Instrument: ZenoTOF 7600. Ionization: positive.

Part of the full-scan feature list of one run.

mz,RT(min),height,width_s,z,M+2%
887.233,5.44,2.3e2,1,-,-
877.761,5.44,4.5e2,4,-,-
785.735,5.44,4.2e2,1,-,-
1065.564,5.44,3.8e2,1,-,-
1147.919,5.44,2.3e2,1,-,-
829.109,5.45,6.5e2,1,-,-
877.821,5.45,6.0e2,2,-,-
1077.286,5.45,3.1e2,1,-,-
1356.263,5.45,2.3e2,1,-,-
932.995,5.45,2.2e2,1,-,-
942.875,5.45,3.9e2,1,-,-
887.410,5.45,3.7e2,1,-,-
1370.080,5.45,3.4e2,1,-,-
942.623,5.45,3.1e2,1,-,-
1160.156,5.45,3.1e2,1,-,-
829.387,5.45,3.0e2,1,-,-
1256.831,5.45,2.0e2,1,-,-
1065.637,5.45,4.7e2,1,-,-
785.523,5.45,4.1e2,1,-,-
746.349,5.45,3.8e2,1,-,-
878.174,5.45,2.5e2,1,-,-
1077.353,5.45,2.2e2,1,-,-
785.576,5.45,5.0e2,1,-,-
1243.160,5.45,3.6e2,1,-,-
785.416,5.45,2.6e2,1,-,-
828.882,5.45,1.9e2,1,-,-
1243.410,5.46,3.1e2,1,-,-
829.496,5.46,3.0e2,1,-,-
838.054,5.46,2.9e2,1,-,-
1005.663,5.46,2.7e2,1,-,-
1243.072,5.46,5.7e2,1,-,-
741.197,5.46,2.0e2,1,-,-
994.595,5.46,3.9e2,1,-,-
994.454,5.46,1.9e2,1,-,-
1355.622,5.46,4.0e2,1,-,-
1159.918,5.46,3.1e2,1,-,-
794.209,5.46,2.8e2,1,-,-
1675.884,5.46,2.4e2,1,-,-
942.747,5.46,2.3e2,1,-,-
887.589,5.46,1.9e2,1,-,-
828.886,5.47,1.9e2,0,-,-
1065.274,5.47,1.8e2,1,-,-
1077.209,5.47,2.7e2,1,-,-
785.837,5.47,2.3e2,1,-,-
887.470,5.47,4.5e2,1,-,-
794.103,5.47,4.3e2,1,-,-
829.051,5.47,4.3e2,2,-,-
746.450,5.47,3.9e2,1,-,-
1243.160,5.47,3.5e2,1,-,-
1256.245,5.47,2.9e2,1,-,-
1005.529,5.47,2.6e2,1,-,-
785.365,5.47,2.3e2,1,-,-
1160.228,5.47,2.1e2,1,-,-
754.398,5.47,2.0e2,1,-,-
878.055,5.47,4.6e2,1,-,-
1490.786,5.47,4.5e2,1,-,-
1243.325,5.47,3.1e2,1,-,-
1242.406,5.47,2.6e2,1,-,-
887.408,5.47,2.4e2,1,-,-
1355.715,5.47,3.9e2,1,-,-
828.995,5.47,3.7e2,1,-,-
1147.454,5.47,3.0e2,4,-,-
505.101,5.47,1.7e2,4,-,-
571.067,5.47,1.7e2,1,-,-
837.998,5.47,1.7e2,1,-,-
942.812,5.48,6.5e2,1,-,-
932.871,5.48,4.2e2,1,-,-
942.686,5.48,3.0e2,1,-,-
1492.293,5.48,1.8e2,1,-,-
837.943,5.48,1.7e2,1,-,-
838.279,5.48,5.7e2,1,-,-
1490.885,5.48,5.5e2,1,-,-
1065.637,5.48,5.1e2,1,-,-
746.346,5.48,4.8e2,1,-,-
746.396,5.48,2.9e2,1,-,-
1159.608,5.48,2.4e2,2,-,-
1370.813,5.48,2.2e2,1,-,-
1255.908,5.48,1.9e2,1,-,-
794.051,5.48,3.9e2,0,-,-
1147.145,5.48,3.8e2,2,-,-
877.703,5.48,3.4e2,1,-,-
887.354,5.48,2.7e2,2,-,-
1005.731,5.48,2.0e2,1,-,-
1065.851,5.48,1.9e2,3,-,-
1159.532,5.48,1.8e2,1,-,-
829.163,5.48,8.5e2,1,-,-
785.577,5.48,6.3e2,1,-,-
838.111,5.48,5.5e2,1,-,-
1242.993,5.48,5.1e2,1,-,-
829.385,5.48,3.5e2,1,-,-
887.529,5.48,3.5e2,1,-,-
794.155,5.48,2.9e2,1,-,-
1657.763,5.48,2.3e2,3,-,-
1147.379,5.49,6.0e2,1,-,-
887.290,5.49,2.7e2,1,-,-
1076.998,5.49,2.4e2,1,-,-
877.938,5.49,6.6e2,2,-,-
994.928,5.49,2.5e2,1,-,-
754.551,5.49,2.5e2,0,-,-
1065.276,5.49,2.3e2,1,-,-
838.390,5.49,2.2e2,1,-,-
1370.179,5.49,2.0e2,1,-,-
994.664,5.49,4.9e2,1,-,-
838.223,5.49,3.9e2,1,-,-
829.332,5.49,3.0e2,1,-,-
1355.444,5.49,2.7e2,1,-,-
878.232,5.49,2.3e2,1,-,-
785.788,5.49,2.0e2,1,-,-
1507.593,5.49,5.7e2,1,-,-
995.063,5.49,2.1e2,1,-,-
1256.583,5.49,1.9e2,1,-,-
754.499,5.50,2.5e2,1,-,-
1077.139,5.50,1.7e2,1,-,-
829.273,5.50,6.1e2,1,-,-
785.628,5.50,3.5e2,2,-,-
785.843,5.50,2.4e2,1,-,-
942.686,5.50,2.4e2,1,-,-
741.196,5.50,2.1e2,2,-,-
1146.990,5.50,3.2e2,1,-,-
1005.596,5.50,2.6e2,1,-,-
742.198,5.50,2.0e2,1,-,-
785.523,5.50,5.0e2,1,-,-
1507.493,5.50,4.9e2,1,-,-
829.328,5.50,4.0e2,1,-,-
1356.358,5.50,3.3e2,1,-,-
838.053,5.50,3.3e2,1,-,-
785.471,5.50,2.8e2,1,-,-
1065.204,5.50,2.2e2,1,-,-
1369.991,5.50,1.9e2,1,-,-
1147.068,5.51,3.1e2,3,-,-
1005.662,5.51,3.0e2,1,-,-
887.411,5.51,2.5e2,1,-,-
1675.660,5.51,2.1e2,1,-,-
994.995,5.51,2.0e2,1,-,-
877.994,5.51,6.3e2,1,-,-
794.049,5.51,3.7e2,1,-,-
794.103,5.51,3.7e2,1,-,-
878.170,5.51,2.3e2,1,-,-
1355.255,5.51,2.1e2,1,-,-
1159.998,5.51,2.0e2,1,-,-
942.811,5.51,4.4e2,1,-,-
1370.450,5.51,2.9e2,1,-,-
1256.577,5.51,2.1e2,1,-,-
829.219,5.51,5.3e2,1,-,-
877.704,5.51,4.6e2,1,-,-
1065.346,5.51,3.2e2,1,-,-
1256.161,5.51,2.8e2,1,-,-
943.001,5.51,2.5e2,1,-,-
829.387,5.51,2.1e2,2,-,-
1674.550,5.52,4.3e2,1,-,-
994.928,5.52,3.2e2,2,-,-
794.211,5.52,3.1e2,1,-,-
1256.326,5.52,3.0e2,2,-,-
994.527,5.52,2.6e2,1,-,-
1077.425,5.52,1.9e2,1,-,-
746.349,5.52,5.2e2,1,-,-
829.051,5.52,5.0e2,1,-,-
1159.920,5.52,2.9e2,0,-,-
746.297,5.52,2.9e2,1,-,-
1491.988,5.52,2.7e2,1,-,-
942.873,5.52,2.7e2,1,-,-
1256.831,5.52,1.7e2,1,-,-
838.169,5.52,5.4e2,0,-,-
932.746,5.52,4.0e2,3,-,-
785.628,5.52,3.4e2,2,-,-
785.420,5.52,3.0e2,1,-,-
1065.421,5.52,2.7e2,1,2,-
828.997,5.52,2.7e2,2,-,-
887.469,5.52,2.7e2,1,-,-
932.932,5.52,2.3e2,2,-,-
838.333,5.52,2.0e2,1,-,-
794.107,5.52,3.6e2,1,-,-
887.529,5.52,3.3e2,1,-,-
1674.211,5.52,2.8e2,2,-,-
1065.492,5.52,2.2e2,2,-,-
1242.489,5.52,2.2e2,1,-,-
1077.354,5.53,1.7e2,1,-,-
1507.993,5.53,3.6e2,1,-,-
1147.222,5.53,3.4e2,2,-,-
1146.990,5.53,1.8e2,2,-,-
932.558,5.53,5.1e2,2,-,-
1076.996,5.53,3.8e2,1,-,-
878.055,5.53,3.2e2,4,-,-
1005.530,5.53,3.0e2,1,-,-
1355.440,5.53,2.7e2,1,-,-
838.221,5.53,2.6e2,1,-,-
887.351,5.53,2.2e2,1,-,-
1159.840,5.53,2.1e2,1,-,-
1065.275,5.53,2.0e2,1,-,-
1256.413,5.53,1.7e2,1,-,-
1356.261,5.53,2.5e2,1,-,-
1005.663,5.53,2.4e2,1,-,-
794.158,5.53,2.0e2,1,-,-
877.641,5.53,1.7e2,2,-,-
877.997,5.54,5.5e2,2,-,-
838.056,5.54,4.9e2,1,-,-
746.398,5.54,1.7e2,2,-,-
1147.532,5.54,3.6e2,1,-,-
794.211,5.54,2.0e2,1,-,-
785.576,5.54,5.4e2,1,-,-
